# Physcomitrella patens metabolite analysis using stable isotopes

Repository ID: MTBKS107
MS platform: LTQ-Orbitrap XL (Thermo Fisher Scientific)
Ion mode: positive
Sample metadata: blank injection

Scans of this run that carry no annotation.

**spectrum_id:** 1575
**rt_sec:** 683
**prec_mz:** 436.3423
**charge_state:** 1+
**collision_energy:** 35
n	Mass	intensity
1	418.2416	3
2	391.1429	100
3	390.2446	4

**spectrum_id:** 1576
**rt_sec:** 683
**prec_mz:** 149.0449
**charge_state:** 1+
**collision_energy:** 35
n	Mass	intensity
1	133.1132	100
2	130.9160	4
3	121.0136	8
4	107.0584	4
5	93.1035	3

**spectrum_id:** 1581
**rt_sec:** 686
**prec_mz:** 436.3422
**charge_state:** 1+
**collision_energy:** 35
n	Mass	intensity
1	390.9179	100

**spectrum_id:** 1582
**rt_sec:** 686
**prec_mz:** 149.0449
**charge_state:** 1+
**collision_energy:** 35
n	Mass	intensity
1	140.0764	3
2	133.0725	100
3	131.0382	3
4	121.0680	10
5	107.0757	4
6	93.1073	3

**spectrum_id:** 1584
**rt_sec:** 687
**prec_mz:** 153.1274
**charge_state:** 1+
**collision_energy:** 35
n	Mass	intensity
1	144.1001	2
2	135.0644	100
3	125.9284	3
4	125.1023	10
5	111.9609	8
6	111.0878	8
7	109.0508	52
8	107.1356	11
9	97.0646	7
10	81.0421	3

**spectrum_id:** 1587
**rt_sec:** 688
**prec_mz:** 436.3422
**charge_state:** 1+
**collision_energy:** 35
n	Mass	intensity
1	390.9815	100

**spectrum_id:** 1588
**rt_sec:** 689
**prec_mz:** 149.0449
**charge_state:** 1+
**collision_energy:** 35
n	Mass	intensity
1	133.0277	100
2	131.0279	4
3	121.0589	10
4	92.9928	3

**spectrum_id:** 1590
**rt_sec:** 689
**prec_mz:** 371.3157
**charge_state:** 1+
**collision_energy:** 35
n	Mass	intensity
1	356.0777	2
2	355.1191	37
3	352.6670	4
4	348.0853	4
5	329.9470	7
6	326.0334	3
7	325.1476	3
8	312.2773	2
9	258.9830	100
10	240.9811	33
11	240.1579	7
12	215.1886	2
13	147.1068	56
14	129.0213	48

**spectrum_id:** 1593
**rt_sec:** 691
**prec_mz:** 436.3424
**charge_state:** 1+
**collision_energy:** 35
n	Mass	intensity
1	390.9275	100

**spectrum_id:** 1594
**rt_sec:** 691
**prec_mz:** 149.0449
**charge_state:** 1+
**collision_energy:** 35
n	Mass	intensity
1	133.0413	100
2	131.0091	4
3	121.1546	8
4	93.1068	3

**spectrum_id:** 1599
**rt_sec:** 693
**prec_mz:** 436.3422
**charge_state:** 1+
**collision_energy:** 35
n	Mass	intensity
1	418.5110	2
2	391.0232	100
3	149.1205	2

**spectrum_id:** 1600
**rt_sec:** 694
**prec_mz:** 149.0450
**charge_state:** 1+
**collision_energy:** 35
n	Mass	intensity
1	133.0213	100
2	131.1111	3
3	121.0940	8
4	93.0680	3

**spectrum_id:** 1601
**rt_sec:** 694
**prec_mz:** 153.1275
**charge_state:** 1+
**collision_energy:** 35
n	Mass	intensity
1	135.1334	100
2	126.0484	5
3	125.1206	10
4	112.0576	6
5	111.1018	10
6	109.0242	53
7	107.1115	12
8	96.8753	4
9	95.0910	39
10	93.0955	13

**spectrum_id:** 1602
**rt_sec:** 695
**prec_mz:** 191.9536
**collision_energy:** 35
n	Mass	intensity
1	176.9048	100
2	151.0009	6
3	146.0156	6

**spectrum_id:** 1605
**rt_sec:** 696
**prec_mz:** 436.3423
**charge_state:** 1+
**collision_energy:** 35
n	Mass	intensity
1	417.8870	3
2	394.7884	3
3	391.1562	100
4	390.3467	10
5	279.2489	3

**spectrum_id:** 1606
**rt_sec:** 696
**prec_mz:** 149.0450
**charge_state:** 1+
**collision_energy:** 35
n	Mass	intensity
1	132.9988	100
2	131.0878	3
3	121.0948	10

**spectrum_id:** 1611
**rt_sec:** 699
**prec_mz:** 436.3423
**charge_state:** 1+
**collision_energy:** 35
n	Mass	intensity
1	417.8627	3
2	390.9455	100
3	278.9491	2

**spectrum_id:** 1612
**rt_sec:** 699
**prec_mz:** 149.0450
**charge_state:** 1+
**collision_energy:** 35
n	Mass	intensity
1	133.0223	100
2	131.0558	4
3	121.0955	9
4	107.1225	3

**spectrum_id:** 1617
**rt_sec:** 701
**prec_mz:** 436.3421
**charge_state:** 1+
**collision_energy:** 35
n	Mass	intensity
1	391.0499	100

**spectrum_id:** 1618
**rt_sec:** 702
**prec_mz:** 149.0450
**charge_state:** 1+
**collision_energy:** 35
n	Mass	intensity
1	133.0087	100
2	131.0865	2
3	121.1157	6
4	107.1311	4
5	93.1160	3

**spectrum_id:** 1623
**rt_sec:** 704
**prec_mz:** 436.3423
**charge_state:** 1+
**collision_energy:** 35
n	Mass	intensity
1	412.6740	4
2	391.1640	100

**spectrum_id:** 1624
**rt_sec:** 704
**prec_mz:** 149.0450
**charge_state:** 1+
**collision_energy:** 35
n	Mass	intensity
1	132.9897	100
2	131.0347	3
3	121.1214	9
4	107.1187	4
5	93.1265	3

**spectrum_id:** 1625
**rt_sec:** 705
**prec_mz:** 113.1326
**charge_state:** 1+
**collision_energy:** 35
n	Mass	intensity
1	96.0395	3
2	95.0142	100
3	91.8893	33
4	85.1142	28
5	72.0453	4
6	71.0010	8
7	67.0304	7
8	57.0304	3

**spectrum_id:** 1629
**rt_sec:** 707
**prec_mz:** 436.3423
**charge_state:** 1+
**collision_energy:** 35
n	Mass	intensity
1	417.8459	2
2	390.9511	100

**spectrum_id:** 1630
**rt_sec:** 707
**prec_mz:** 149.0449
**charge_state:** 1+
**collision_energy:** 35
n	Mass	intensity
1	133.0038	100
2	131.1079	3
3	121.1343	7

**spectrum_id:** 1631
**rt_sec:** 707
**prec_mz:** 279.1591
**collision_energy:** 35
n	Mass	intensity
1	263.0759	4
2	260.7495	10
3	238.0483	37
4	237.1075	3
5	233.2721	3
6	221.0788	7
7	219.1936	4
8	207.0233	5
9	205.0020	100
10	204.2599	18
11	202.1491	2
12	201.0265	17
13	167.0204	19
14	149.0838	28

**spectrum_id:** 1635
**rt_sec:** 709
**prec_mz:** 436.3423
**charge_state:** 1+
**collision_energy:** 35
n	Mass	intensity
1	418.3946	3
2	390.9654	100

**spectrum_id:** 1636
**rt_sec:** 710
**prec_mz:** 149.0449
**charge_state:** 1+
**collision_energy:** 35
n	Mass	intensity
1	133.0266	100
2	130.9667	3
3	121.1571	9
4	93.1210	2

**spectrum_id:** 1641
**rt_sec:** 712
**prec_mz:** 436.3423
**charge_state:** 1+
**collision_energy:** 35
n	Mass	intensity
1	417.7892	3
2	390.9350	100

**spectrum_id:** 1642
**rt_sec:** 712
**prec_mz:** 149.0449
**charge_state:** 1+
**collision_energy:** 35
n	Mass	intensity
1	133.0903	100
2	131.1062	4
3	121.1544	11
4	107.1229	5
5	93.0868	4

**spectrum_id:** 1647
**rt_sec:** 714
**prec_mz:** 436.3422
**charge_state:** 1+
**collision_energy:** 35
n	Mass	intensity
1	390.9902	100

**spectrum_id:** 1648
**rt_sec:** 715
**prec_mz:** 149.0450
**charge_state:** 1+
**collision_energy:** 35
n	Mass	intensity
1	132.9906	100
2	131.1463	4
3	121.1014	5

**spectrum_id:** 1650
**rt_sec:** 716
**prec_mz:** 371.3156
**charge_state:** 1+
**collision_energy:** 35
n	Mass	intensity
1	355.1077	53
2	352.6968	11
3	350.9651	3
4	348.8225	3
5	347.9342	4
6	329.8762	13
7	326.0163	4
8	325.0023	9
9	311.2532	3
10	291.1465	4
11	259.0872	100
12	240.7249	39
13	240.0843	4
14	147.0442	57
15	129.0770	45
16	111.0383	16

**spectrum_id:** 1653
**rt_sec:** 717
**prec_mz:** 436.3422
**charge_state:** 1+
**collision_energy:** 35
n	Mass	intensity
1	417.8678	4
2	390.9495	100

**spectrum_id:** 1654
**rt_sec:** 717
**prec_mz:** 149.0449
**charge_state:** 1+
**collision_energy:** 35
n	Mass	intensity
1	140.0153	3
2	133.0356	100
3	131.0790	2
4	121.0025	6
5	107.0591	5
6	93.1104	2

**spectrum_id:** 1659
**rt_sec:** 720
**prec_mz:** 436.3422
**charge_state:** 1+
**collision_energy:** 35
n	Mass	intensity
1	391.1912	100

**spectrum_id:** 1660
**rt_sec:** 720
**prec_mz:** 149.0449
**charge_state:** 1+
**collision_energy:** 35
n	Mass	intensity
1	133.0421	100
2	131.1115	4
3	121.1607	7
4	107.1491	3
5	93.2269	4

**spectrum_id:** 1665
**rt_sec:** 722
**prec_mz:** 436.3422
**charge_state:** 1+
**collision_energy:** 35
n	Mass	intensity
1	391.0286	100
2	390.3862	14

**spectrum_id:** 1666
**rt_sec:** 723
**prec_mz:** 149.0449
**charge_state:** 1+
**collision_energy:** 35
n	Mass	intensity
1	132.9868	100
2	131.0292	3
3	121.1279	8
4	107.1381	4
5	93.0990	2

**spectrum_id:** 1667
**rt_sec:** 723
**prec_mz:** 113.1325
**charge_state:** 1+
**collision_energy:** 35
n	Mass	intensity
1	103.8546	23
2	91.8831	100
3	85.1191	68
4	72.8987	3
5	72.0728	5
6	70.9857	36
7	57.0614	22

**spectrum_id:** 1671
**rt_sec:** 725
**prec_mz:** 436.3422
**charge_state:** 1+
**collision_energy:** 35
n	Mass	intensity
1	418.4392	4
2	391.0283	100

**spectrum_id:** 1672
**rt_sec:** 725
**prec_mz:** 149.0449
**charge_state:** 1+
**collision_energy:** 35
n	Mass	intensity
1	132.9855	100
2	131.1395	4
3	121.1430	7
4	93.0981	2

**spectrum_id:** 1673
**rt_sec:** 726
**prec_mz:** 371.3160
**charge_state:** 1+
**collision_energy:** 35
n	Mass	intensity
1	355.0839	39
2	353.8558	5
3	352.9782	3
4	330.1322	5
5	328.9027	6
6	324.9072	5
7	308.1979	3
8	258.9641	100
9	241.0980	21
10	147.0208	54
11	129.0374	47
12	111.0593	9

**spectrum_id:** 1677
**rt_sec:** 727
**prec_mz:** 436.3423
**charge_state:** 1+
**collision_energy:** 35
n	Mass	intensity
1	417.9201	3
2	391.1538	100
3	149.0374	3

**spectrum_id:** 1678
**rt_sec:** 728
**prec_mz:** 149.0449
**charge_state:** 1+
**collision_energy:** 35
n	Mass	intensity
1	133.0966	100
2	131.0609	4
3	121.1391	6
4	107.1179	4

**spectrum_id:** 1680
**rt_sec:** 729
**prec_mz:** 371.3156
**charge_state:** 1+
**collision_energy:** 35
n	Mass	intensity
1	362.3359	3
2	359.8394	4
3	355.0946	66
4	352.9774	15
5	342.4100	3
6	334.8638	3
7	330.9059	3
8	329.7444	11
9	327.9964	2
10	324.9985	6
11	316.9734	3
12	310.9434	4
13	258.8709	100
14	255.0335	3
15	240.8193	41
16	176.8083	3
17	147.0944	52
18	129.0094	53
19	111.1245	14

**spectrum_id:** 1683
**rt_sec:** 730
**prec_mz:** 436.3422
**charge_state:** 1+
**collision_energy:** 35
n	Mass	intensity
1	418.0161	2
2	391.0334	100
3	390.2840	12

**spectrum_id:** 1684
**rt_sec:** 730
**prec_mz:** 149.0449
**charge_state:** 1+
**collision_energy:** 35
n	Mass	intensity
1	133.0080	100
2	131.0473	3
3	121.1331	10
4	107.0527	5
5	93.0856	3

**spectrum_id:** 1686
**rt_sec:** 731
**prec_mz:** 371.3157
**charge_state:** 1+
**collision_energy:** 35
n	Mass	intensity
1	361.9495	2
2	355.1093	52
3	354.0399	3
4	352.9830	11
5	339.2687	2
6	335.8540	3
7	334.6523	4
8	330.0368	6
9	328.9575	2
10	325.9631	9
11	325.0525	6
12	323.3258	2
13	312.2379	2
14	307.3723	2
15	273.0648	2
16	259.1674	100
17	147.0049	54
18	129.0902	49
19	111.0963	22

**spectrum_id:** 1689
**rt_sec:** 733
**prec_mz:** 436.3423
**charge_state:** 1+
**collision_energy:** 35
n	Mass	intensity
1	390.9222	100

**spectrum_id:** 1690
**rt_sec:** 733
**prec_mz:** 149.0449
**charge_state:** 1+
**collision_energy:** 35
n	Mass	intensity
1	133.0238	100
2	131.1236	4
3	121.0968	6
4	107.0181	5
5	93.0694	3

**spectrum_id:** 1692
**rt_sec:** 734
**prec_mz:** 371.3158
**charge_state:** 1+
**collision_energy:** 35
n	Mass	intensity
1	355.0932	61
2	352.7868	9
3	340.9701	2
4	334.6583	4
5	330.1152	9
6	326.0190	4
7	324.9548	10
8	311.0902	6
9	280.9005	2
10	259.1576	100
11	240.8673	44
12	190.9894	3
13	146.8948	66
14	129.0368	57

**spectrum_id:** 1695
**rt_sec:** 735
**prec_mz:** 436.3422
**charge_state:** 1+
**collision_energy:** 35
n	Mass	intensity
1	417.7801	4
2	394.9293	3
3	390.9404	100

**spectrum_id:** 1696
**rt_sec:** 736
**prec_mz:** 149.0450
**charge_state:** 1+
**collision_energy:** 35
n	Mass	intensity
1	133.0177	100
2	131.0390	3
3	121.1545	4
4	93.0359	2

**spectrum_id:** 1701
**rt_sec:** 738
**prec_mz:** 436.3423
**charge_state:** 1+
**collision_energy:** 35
n	Mass	intensity
1	391.1819	100
2	149.1006	3

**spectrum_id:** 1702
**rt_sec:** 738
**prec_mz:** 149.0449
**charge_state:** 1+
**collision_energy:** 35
n	Mass	intensity
1	132.9604	100
2	131.0194	3
3	121.0997	6
4	107.0658	4
5	93.0538	2

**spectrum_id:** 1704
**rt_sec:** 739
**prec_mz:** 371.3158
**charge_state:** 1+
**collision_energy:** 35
n	Mass	intensity
1	361.9511	5
2	355.0640	32
3	354.1897	11
4	353.1655	11
5	334.3903	3
6	331.0649	4
7	330.0092	11
8	327.0519	2
9	326.2907	3
10	324.9683	9
11	311.2931	4
12	259.1213	100
13	240.7997	33
14	240.1642	6
15	147.0738	64
16	129.0209	59
17	111.0878	10

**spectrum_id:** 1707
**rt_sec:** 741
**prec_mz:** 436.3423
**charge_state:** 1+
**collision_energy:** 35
n	Mass	intensity
1	418.0974	3
2	390.9868	100
3	390.1430	11

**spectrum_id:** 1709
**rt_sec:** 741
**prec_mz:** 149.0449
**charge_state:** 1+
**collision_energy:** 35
n	Mass	intensity
1	132.9951	100
2	131.1419	5
3	121.0617	11
4	107.0636	4
5	93.0499	4

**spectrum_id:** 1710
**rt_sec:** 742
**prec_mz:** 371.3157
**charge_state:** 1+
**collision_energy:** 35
n	Mass	intensity
1	355.7896	2
2	355.1221	38
3	353.0015	6
4	335.0182	3
5	330.8938	5
6	330.0646	9
7	326.7797	2
8	325.1608	4
9	311.2377	5
10	259.0891	100
11	258.2291	10
12	241.0083	30
13	147.0544	44
14	129.0331	42
15	111.1177	8

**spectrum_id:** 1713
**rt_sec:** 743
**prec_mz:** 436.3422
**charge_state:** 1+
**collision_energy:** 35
n	Mass	intensity
1	391.0271	100

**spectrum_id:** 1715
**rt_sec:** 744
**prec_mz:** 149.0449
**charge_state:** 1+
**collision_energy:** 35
n	Mass	intensity
1	132.9733	100
2	131.0927	3
3	121.1249	6
4	107.0456	4
5	93.0737	3

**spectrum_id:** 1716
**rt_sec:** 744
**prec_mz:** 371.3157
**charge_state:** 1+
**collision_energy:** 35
n	Mass	intensity
1	355.0451	30
2	353.0359	9
3	334.8423	4
4	330.9203	4
5	329.7227	15
6	326.1220	2
7	324.9579	5
8	311.2986	4
9	259.1207	100
10	240.8914	30
11	240.0968	6
12	147.0340	52
13	129.1113	47
14	111.0309	12
